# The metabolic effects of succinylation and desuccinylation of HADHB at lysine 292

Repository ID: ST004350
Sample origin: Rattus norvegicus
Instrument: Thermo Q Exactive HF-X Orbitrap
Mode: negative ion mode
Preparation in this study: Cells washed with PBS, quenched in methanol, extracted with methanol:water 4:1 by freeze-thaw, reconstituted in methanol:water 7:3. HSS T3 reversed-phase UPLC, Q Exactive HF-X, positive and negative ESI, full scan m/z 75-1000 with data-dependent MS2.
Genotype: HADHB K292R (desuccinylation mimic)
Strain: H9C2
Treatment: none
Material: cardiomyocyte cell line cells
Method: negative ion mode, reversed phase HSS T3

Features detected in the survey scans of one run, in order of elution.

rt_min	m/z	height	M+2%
3.26	149.0236	9.0e5	-
3.26	437.0198	4.6e5	-
3.28	593.2761	1.2e6	-
3.29	118.0397	1.6e6	-
3.29	517.2856	6.9e5	-
3.29	740.8905	5.0e5	-
3.30	192.0657	5.7e6	-
3.30	438.6667	4.5e6	-
3.30	132.0734	1.8e6	-
3.30	237.0793	5.1e5	-
3.30	275.1031	4.6e5	-
3.31	231.0806	1.5e6	-
3.31	878.3385	9.3e5	-
3.31	213.0744	7.6e5	-
3.33	674.3481	4.1e5	-
3.34	618.8479	8.5e5	-
3.34	751.8244	7.7e5	-
3.34	625.8140	7.5e5	-
3.34	717.4112	6.1e5	-
3.34	243.0324	5.4e5	-
3.35	209.0451	5.6e6	-
3.35	573.1169	1.9e6	-
3.35	193.0064	1.4e6	-
3.35	780.4109	9.4e5	-
3.35	121.0383	4.9e5	-
3.35	266.0891	4.6e5	-
3.36	411.0631	1.0e6	-
3.36	731.4138	9.6e5	-
3.36	784.1443	7.4e5	-
3.36	169.0498	6.2e5	-
3.36	268.1165	5.0e5	-
3.36	222.0895	4.6e5	-
3.36	574.1123	4.4e5	-
3.38	391.5705	1.2e6	-
3.38	277.0168	6.1e5	-
3.38	468.1442	6.1e5	-
3.38	752.3330	5.1e5	-
3.38	240.0804	5.0e5	-
3.38	153.8677	4.3e5	-
3.39	379.0844	1.2e6	-
3.39	257.2386	4.6e5	-
3.40	213.9632	4.8e6	11
3.40	172.0969	2.2e6	-
3.40	431.2279	1.3e6	-
3.40	467.2049	1.0e6	-
3.40	561.3127	4.9e5	-
3.41	436.1200	2.1e6	-
3.41	134.8641	1.4e6	-
3.41	121.0381	5.6e5	-
3.41	212.0742	4.6e5	-
3.43	196.1339	5.1e6	-
3.43	296.0931	3.6e6	-
3.43	185.0812	2.3e6	-
3.43	240.1242	1.8e6	-
3.43	202.1071	1.8e6	-
3.43	372.0874	1.5e6	-
3.43	338.0475	5.3e5	-
3.44	435.2250	7.2e5	-
3.44	394.0691	6.7e5	-
3.44	170.0445	4.9e5	-
3.44	418.1647	4.2e5	-
3.45	479.1937	2.1e6	-
3.45	321.0944	8.6e5	-
3.45	153.0183	7.4e5	-
3.45	437.1224	5.7e5	-
3.45	811.3766	5.7e5	-
3.45	768.9064	5.1e5	-
3.45	247.1180	4.3e5	-
3.46	185.1542	8.6e5	-
3.48	462.1895	1.4e6	-
3.48	364.1864	9.0e5	-
3.48	787.4199	7.6e5	-
3.48	272.0888	4.5e5	-
3.49	91.0275	4.7e5	-
3.49	564.3013	4.4e5	-
3.50	385.1294	4.0e6	12
3.50	138.0553	1.5e6	-
3.50	706.3907	1.4e6	-
3.50	99.0440	1.2e6	-
3.50	179.0342	1.2e6	-
3.50	863.4672	9.7e5	-
3.50	229.0539	8.0e5	-
3.50	146.0239	7.8e5	-
3.50	863.9573	7.4e5	-
3.50	301.0473	5.2e5	-
3.50	527.2738	4.8e5	-
3.50	305.1597	4.7e5	-
3.50	529.9419	4.4e5	-
3.50	103.0025	4.3e5	-
3.51	439.0748	2.4e6	14
3.51	106.0398	1.5e6	-
3.51	173.0449	4.2e5	-
3.53	775.4265	1.7e6	-
3.53	638.3180	1.1e6	-
3.53	198.0228	5.0e5	-
3.54	449.0773	3.6e6	-
3.54	329.0950	2.4e6	-
3.54	471.0616	2.0e6	-
3.54	137.0707	1.2e6	-
3.54	706.8943	6.6e5	-
